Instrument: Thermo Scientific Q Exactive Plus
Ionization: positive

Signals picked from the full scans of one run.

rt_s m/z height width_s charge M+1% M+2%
851 427.3566 1.8e6 5 - - -
851 438.3419 1.8e6 5 1 22 -
851 744.5088 9.0e5 5 - - -
851 864.6247 4.6e5 3 - - -
852 445.3669 3.8e6 3 1 34 -
852 584.4725 1.8e6 3 - - -
852 165.0907 1.2e6 5 - - -
852 419.3162 1.0e6 4 - - -
852 577.3703 9.7e5 3 - - -
852 667.4782 6.7e5 9 2 80 -
853 510.3991 3.6e6 4 - - -
853 455.3335 2.4e6 4 1 24 -
853 820.5975 2.2e6 4 1 42 -
853 570.4201 2.1e6 4 1 32 -
853 453.8392 1.5e6 10 2 51 -
853 461.2500 1.4e6 2 - - -
853 464.8302 1.2e6 9 2 51 -
853 645.4652 9.8e5 6 2 68 -
853 690.4403 7.9e5 2 - - -
853 816.5661 7.4e5 5 1 45 -
853 450.3785 6.1e5 4 - - -
853 535.3801 5.2e5 6 - - -
853 617.0971 4.6e5 8 - - -
854 776.5713 3.9e6 3 1 47 -
854 906.6703 1.5e6 8 1 65 19
854 470.3500 1.5e6 6 2 70 -
854 646.4149 1.0e6 5 - - -
854 623.4521 1.0e6 7 2 69 -
854 97.4238 7.2e5 10 - - -
854 540.4457 3.0e6 3 - - -
854 501.3541 8.6e5 4 - - -
854 128.1019 6.8e5 3 - - -
854 461.3617 6.2e5 6 - - -
854 558.3992 4.9e5 11 - - -
855 602.3886 1.5e6 3 - - -
855 601.4391 9.8e5 9 2 57 -
855 737.5012 7.5e5 3 - - -
855 89.0585 4.8e5 9 - - -
856 526.3943 2.0e6 5 1 25 -
856 448.3372 1.7e6 6 2 41 -
856 85.1001 1.6e6 8 - - -
856 693.4746 1.4e6 5 1 30 -
856 467.3770 1.2e6 3 - - -
856 471.3443 8.6e5 3 - - -
856 142.1589 8.3e5 90 - - -
856 482.4043 7.6e5 3 - - -
856 439.8239 4.5e5 5 - - -
856 413.3404 4.5e5 2 - - -
857 536.3887 1.2e6 4 2 62 -
857 466.3281 5.3e5 5 - - -
857 102.1276 5.2e5 68 - - -
857 608.4281 4.9e5 6 2 68 -
858 649.4486 2.6e6 3 - - -
858 834.6130 1.3e6 5 1 45 -
858 788.5351 1.3e6 5 1 48 -
858 441.3719 1.1e6 3 - - -
858 85.1016 8.3e5 5 - - -
858 832.5971 7.7e5 6 1 30 -
858 110.5216 7.5e5 9 - - -
858 904.6554 5.2e5 6 1 58 -
858 605.4226 3.0e6 4 1 29 -
858 482.3680 3.0e6 4 1 29 -
858 514.3762 2.4e6 3 2 60 -
858 579.4260 9.6e5 9 2 71 -
858 583.4412 6.7e5 3 - - -
858 463.8226 6.5e5 5 2 54 -
858 452.8313 6.3e5 5 2 50 -
858 438.3777 5.7e5 3 - - -
858 445.2922 5.0e5 3 - - -
859 408.3679 2.6e6 3 1 25 -
859 461.3448 2.0e6 7 2 53 -
859 515.3549 1.2e6 3 - - -
859 355.2840 1.2e6 3 - - -
859 557.4132 1.2e6 9 2 70 -
859 514.3367 1.1e6 3 - - -
859 614.4464 1.1e6 4 - - -
859 128.1432 7.2e5 98 - - -
859 586.4149 4.3e5 5 2 64 -
860 561.3965 3.7e6 3 1 33 -
860 228.2321 2.0e6 3 - - -
860 790.5873 2.0e6 5 1 39 -
860 539.4146 1.1e6 3 - - -
860 564.4027 5.5e5 8 2 59 -
860 494.8411 4.4e5 3 - - -
861 438.3421 2.3e6 3 1 25 -
861 495.3886 1.8e6 4 - - -
861 540.4458 7.9e5 5 - - -
861 734.4676 5.9e5 4 - - -
862 471.3287 3.1e6 4 1 29 -
862 570.4206 1.9e6 3 - - -
862 538.5182 8.7e5 18 - - -
862 472.8278 7.7e5 3 - - -
862 922.6661 6.2e5 3 - - -
862 385.3464 5.7e5 3 - - -
862 542.3893 4.8e5 6 2 79 -
862 746.5612 3.5e6 6 1 41 10
862 451.3625 3.1e6 4 1 31 -
862 496.4200 1.1e6 4 - - -
862 690.4412 9.7e5 3 1 51 -
862 535.3993 9.6e5 11 2 84 -
862 364.3418 6.4e5 3 - - -
862 475.2662 5.1e5 2 - - -
863 427.3026 3.2e6 3 1 21 15
863 526.3942 2.8e6 4 1 26 -
863 878.6388 1.4e6 3 1 43 -
863 450.8148 1.2e6 3 2 43 -
863 439.8238 1.1e6 3 2 43 -
863 498.3629 8.5e5 10 - - -
863 470.3116 6.4e5 3 - - -
863 520.3757 5.1e5 6 2 69 -
863 707.4911 4.5e5 6 - - -
864 876.6242 1.3e6 9 1 50 -
864 129.9874 6.9e5 16 - - -
864 394.3160 6.2e5 2 - - -
865 834.6135 2.8e6 4 1 49 -
865 426.3240 2.4e6 4 2 44 -
865 428.8018 1.1e6 4 2 45 -
865 646.4154 1.1e6 3 1 45 -
865 417.8108 8.0e5 4 2 41 -
866 482.3683 3.7e6 3 1 26 -
866 242.2478 4.9e5 3 - - -
866 602.3893 1.4e6 3 1 38 -
866 383.2766 9.2e5 3 - - -
866 447.3298 4.7e5 4 2 50 -
867 513.3869 9.4e5 10 2 56 -
867 795.5434 5.0e5 3 1 40 -
868 438.3424 3.4e6 3 1 25 -
868 420.2143 7.8e5 3 - - -
868 443.2985 4.3e5 3 - - -
869 297.2401 1.5e6 3 - - -
869 275.2581 1.4e6 4 - - -
869 558.3631 1.4e6 3 1 33 -
869 334.2951 1.3e6 3 - - -
869 751.5172 7.2e5 3 1 45 -
869 591.3172 6.4e5 6 1 35 -
869 656.4933 4.3e5 4 - - -
870 707.4909 1.8e6 3 1 39 -
870 394.3162 1.4e6 3 1 22 -
870 452.3575 5.8e5 6 1 29 -
870 484.4721 4.9e5 12 1 40 -
870 492.3627 4.5e5 3 2 65 -
871 540.4099 6.3e5 6 - - -
872 514.3368 1.4e6 3 1 29 -
872 612.4672 1.0e6 3 1 37 -
872 470.3501 1.0e6 4 2 39 -
872 519.2922 6.5e5 3 - - -
872 744.5459 5.4e5 3 1 48 -
872 385.3461 5.0e5 3 - - -
872 672.4881 4.4e5 4 - - -
873 663.4645 2.2e6 4 1 35 -
873 482.8603 1.2e6 9 1 16 -
873 846.5775 8.7e5 5 1 45 12
873 674.4864 5.0e5 7 2 74 -
873 448.3371 1.5e6 3 2 47 -
873 700.5197 8.8e5 4 1 42 -
873 628.4622 7.5e5 3 1 32 -
873 496.3837 6.1e5 13 - - -
873 964.7127 5.4e5 8 1 61 20
874 619.4384 3.0e6 3 1 38 -
874 568.4415 1.6e6 4 1 40 -
874 493.8512 1.2e6 10 2 49 -
874 597.4562 7.6e5 3 1 34 -
874 652.4733 6.5e5 8 2 63 -
874 311.1640 5.8e5 2 - - -
874 642.5143 4.7e5 6 - - -
875 531.2734 2.4e6 4 1 36 -
875 576.3312 9.4e5 4 1 46 -
875 483.3617 5.4e5 10 2 35 -
876 575.4123 3.9e6 4 1 34 7
876 656.4936 2.0e6 3 1 32 -
876 584.4362 1.2e6 3 1 36 -
876 790.5877 1.1e6 4 1 39 -
876 553.4303 8.5e5 3 1 32 -
876 598.4883 6.7e5 3 - - -
876 723.5404 6.0e5 36 2 87 -
876 499.3708 5.0e5 6 2 53 -
877 490.3656 2.1e6 8 2 58 -
877 630.4596 6.4e5 10 2 85 -
877 612.4674 2.2e6 3 1 37 -
877 746.5616 1.4e6 4 1 43 13
878 509.4041 1.9e6 3 1 24 -
878 540.4098 1.6e6 3 1 24 -
878 554.4622 1.1e6 3 1 24 -
879 702.5354 2.4e6 4 1 39 10
879 455.3449 6.4e5 6 2 63 -
880 568.4413 3.3e6 4 1 34 -
880 256.2633 8.4e5 3 - - -
881 465.3781 2.6e6 4 1 26 -
881 510.4357 1.3e6 4 1 34 -
881 527.3841 1.1e6 9 2 55 -
881 608.4469 7.4e5 10 2 67 -
881 85.1002 4.5e5 10 - - -
881 663.4644 4.4e5 3 - - -
881 496.3834 1.9e6 3 1 27 -
881 476.3501 1.7e6 7 2 55 -
881 521.3836 8.4e5 4 2 59 -
881 619.4382 7.8e5 3 1 34 -
881 586.4334 7.3e5 10 2 82 -
881 529.3704 5.9e5 3 - - -
881 467.8370 4.7e5 8 2 60 -
881 848.6293 4.3e5 5 - - -
882 421.3519 3.3e6 4 1 22 -
882 466.4096 1.8e6 3 1 24 -
882 575.4121 1.3e6 4 1 31 -
882 934.6659 9.5e5 6 1 57 23
882 564.4206 8.2e5 8 2 62 -
882 549.3963 4.5e5 7 2 42 -
883 499.3709 1.2e6 4 2 58 -
883 584.4364 6.5e5 3 - - -
883 478.8279 4.8e5 8 2 68 -
884 452.3578 1.3e6 3 1 26 -
884 485.3443 9.5e5 4 1 31 -
884 804.6033 5.6e5 5 1 56 -
885 399.3080 2.7e6 4 1 23 3
885 477.3579 2.0e6 3 2 48 -
885 626.4260 9.5e5 4 1 36 -
885 540.4100 9.0e5 4 1 27 -
885 475.3424 7.5e5 6 2 50 -
885 422.3837 5.5e5 4 1 23 -
885 377.3260 2.4e6 4 1 24 -
885 760.5777 9.4e5 5 1 38 -
886 436.3633 3.7e6 4 1 24 -
886 455.3452 2.0e6 3 2 47 -
886 441.3185 8.7e5 4 1 25 -
887 496.3843 1.1e6 3 - - -
888 282.2794 5.7e5 3 - - -
888 848.6301 4.9e5 4 1 46 12
889 452.3584 9.2e5 3 1 28 -
889 392.3372 8.6e5 4 1 21 -
889 542.4075 5.5e5 14 - - -
890 804.6042 8.9e5 3 1 42 13
892 333.3001 2.5e6 4 1 21 2
892 760.5779 1.5e6 4 1 44 12
892 350.3267 1.8e6 5 1 20 2
892 355.2820 1.0e6 5 1 20 -
893 316.2849 2.3e6 3 1 19 -
894 716.5515 3.2e6 3 1 39 9
895 348.3111 4.4e5 4 - - -
895 129.9876 4.5e5 19 - - -
896 522.8722 8.1e5 8 2 62 -
896 511.8816 5.4e5 11 2 54 -
897 519.3869 1.4e6 9 2 58 -
897 336.2897 3.9e6 3 1 23 -
897 297.2789 7.9e5 3 1 22 -
897 633.4544 5.1e5 5 1 39 -
898 146.9804 1.1e6 24 - - -
899 144.9822 2.6e6 28 - - -
899 626.4834 5.3e5 4 1 36 -
899 659.4810 4.6e5 11 2 58 -
900 589.4281 1.4e6 4 1 37 7
900 556.4054 9.8e5 9 2 56 -
900 507.8490 7.1e5 7 2 51 -
900 554.4261 5.4e5 4 1 30 -
900 637.4680 5.1e5 9 2 81 -
901 505.3711 3.9e6 7 2 52 -
901 504.3634 1.0e6 6 2 55 -
901 582.4572 8.7e5 4 1 36 -
901 615.4550 6.5e5 8 2 61 -
901 496.8581 4.5e5 7 2 51 -
902 545.4019 1.9e6 3 1 31 6
902 698.4986 1.3e6 8 1 46 10
904 501.3760 2.3e6 5 1 29 5
904 538.4310 8.8e5 6 1 38 -
906 556.5298 8.5e5 19 1 36 9
906 494.4051 8.1e5 4 1 27 -
906 593.4419 5.4e5 10 2 61 -
907 457.3498 1.6e6 5 1 26 4
909 450.3789 5.2e5 3 1 25 -
912 328.3211 1.3e6 3 1 20 -
912 308.2948 7.2e5 3 1 21 -
915 512.5033 2.5e6 6 1 35 6
915 384.3470 1.6e6 4 1 25 3
915 406.3290 1.3e6 4 1 25 3
915 408.3682 1.2e6 5 1 23 4
915 338.3416 5.5e5 5 1 23 -
915 413.3236 5.2e5 4 1 22 -
916 427.3568 2.4e6 3 1 33 5
916 485.3597 2.1e6 2 1 32 5
916 445.3673 1.2e6 3 1 30 5
916 463.3779 5.4e5 3 1 31 -
917 730.5667 5.1e5 4 1 42 11
918 549.4151 2.5e6 5 2 60 -
918 534.3917 1.7e6 4 2 58 -
918 548.4076 7.8e5 5 2 65 -
918 533.3842 7.3e5 4 2 59 -
919 686.5407 7.8e5 3 1 40 15
919 123.0794 6.8e5 2 - - -
921 642.5147 9.5e5 4 1 36 8
923 598.4886 1.5e6 3 1 37 7
926 554.4626 1.5e6 4 1 32 6
929 510.4362 1.3e6 4 1 29 5
932 144.9821 5.0e5 4 - - -
940 563.4133 7.7e5 5 2 66 -
941 578.4367 8.6e5 11 2 64 -
945 284.2950 1.2e6 3 1 18 2
945 144.9822 7.2e5 22 - - -
961 592.4341 6.2e5 6 2 65 -
972 607.4578 5.8e5 10 2 68 -
972 144.9822 6.2e5 12 - - -
1008 144.9822 4.7e5 25 - - -
1017 144.9822 4.8e5 8 - - -
1025 144.9823 5.2e5 2 - - -
1029 144.9822 6.7e5 4 - - -
1031 670.4681 5.7e5 4 1 42 9
1040 144.9823 5.8e5 14 - - -
1053 144.9823 8.2e5 4 - - -
1060 144.9823 9.7e5 8 - - -
1062 144.9822 9.2e5 2 - - -
1062 146.9804 4.5e5 7 - - -
1070 144.9823 9.2e5 8 - - -
1073 144.9822 9.5e5 3 - - -
1073 146.9804 4.4e5 4 - - -
1076 144.9822 1.1e6 3 - - -
1079 144.9821 2.4e6 3 - - -
1079 123.0804 8.6e5 7 1 8 -
1081 122.0964 2.3e6 6 1 7 -
1082 107.9668 1.0e6 3 - - -
1082 108.0808 4.4e5 7 - - -
1083 129.9877 2.4e6 4 - - -
1083 104.0706 8.5e5 3 - - -
1083 87.0442 8.0e5 3 - - -
1083 540.5350 7.3e5 6 1 37 -
1084 128.1434 4.0e6 6 1 7 -
1084 102.1278 3.8e6 3 1 6 -
1084 142.1591 3.3e6 6 - - -
1084 265.9627 2.2e6 3 - - -
1084 294.9391 2.0e6 2 - - -
1084 128.1070 1.4e6 6 - - -
1084 90.0914 1.4e6 3 - - -
1084 194.1177 1.3e6 3 - - -
1084 104.1070 6.5e5 2 - - -
1084 243.9420 5.3e5 4 - - -
1084 103.9555 4.6e5 5 - - -
1084 224.1282 2.5e6 3 1 11 -
1084 86.0602 1.3e6 5 - - -
1084 274.2740 1.1e6 3 - - -
1084 140.0681 9.5e5 2 - - -
1084 306.8944 7.6e5 2 - - -
1084 304.8941 6.0e5 3 - - -
1084 238.9073 5.8e5 2 - - -
1085 94.0450 1.0e6 2 - - -
1085 140.9956 9.0e5 5 - - -
1085 143.9808 8.2e5 5 - - -
1085 143.9589 6.2e5 6 - - -
1085 112.5180 5.8e5 5 - - -
1086 141.9585 3.9e6 7 - - -
1086 163.9905 3.6e6 4 1 5 53
1086 110.5216 3.4e6 6 - - -
1086 111.5218 3.3e6 5 - - -
1086 207.0174 3.1e6 3 - - -
1086 205.0170 2.8e6 3 - - -
1086 109.0223 2.5e6 7 - - -
1086 84.0809 2.5e6 21 - - -
1086 113.0166 2.3e6 5 - - -
1086 108.5174 2.2e6 8 - - -
1086 223.9883 2.0e6 12 - - -
1086 97.5143 1.9e6 6 - - -
1086 186.9809 1.9e6 5 - - -
1086 138.9952 1.9e6 5 - - -
1086 120.0254 1.8e6 5 - - -
1086 112.9667 1.6e6 7 - - -
1086 97.9687 1.6e6 5 - - -
1086 181.9882 1.3e6 3 - - -
1086 209.0129 1.2e6 3 - - -
1086 91.5044 1.2e6 5 - - -
1086 131.5334 1.1e6 5 - - -
1086 98.9612 1.0e6 6 - - -
1086 90.5258 1.0e6 5 - - -
1086 153.9933 9.7e5 5 - - -
1086 89.0083 8.5e5 3 - - -
1086 158.9860 8.5e5 8 - - -
1086 102.0338 8.0e5 5 - - -
1086 121.0231 7.5e5 5 - - -
1086 181.0143 7.2e5 3 - - -
1086 180.9897 7.0e5 5 - - -
1086 111.5189 6.8e5 4 - - -
1086 167.9863 6.8e5 4 - - -
1086 101.5087 6.6e5 7 - - -
1086 109.5152 6.6e5 9 - - -
1086 137.9873 6.5e5 13 - - -
1086 195.9933 6.3e5 14 - - -
1086 110.5202 5.8e5 11 - - -
1086 130.5215 5.6e5 10 - - -
1086 110.5185 5.5e5 5 - - -
1086 140.9615 5.4e5 5 - - -
1086 132.5311 4.6e5 5 - - -
1086 100.9566 4.5e5 5 - - -
1087 99.0122 6.1e5 10 - - -
1087 92.0368 2.8e6 13 - - -
1087 172.9563 1.3e6 5 - - -
1087 117.9594 1.1e6 9 - - -
1087 174.9567 5.8e5 3 - - -
1087 131.9296 5.2e5 3 - - -
1087 116.9718 4.3e5 10 - - -
1090 131.9741 6.3e5 27 - - -
1091 186.9561 8.0e5 57 - - -
1092 200.9954 8.0e5 29 - - -
1093 199.9877 9.6e5 42 - - -
1093 120.0254 4.8e5 3 - - -
1095 158.9612 2.3e6 10 - - -
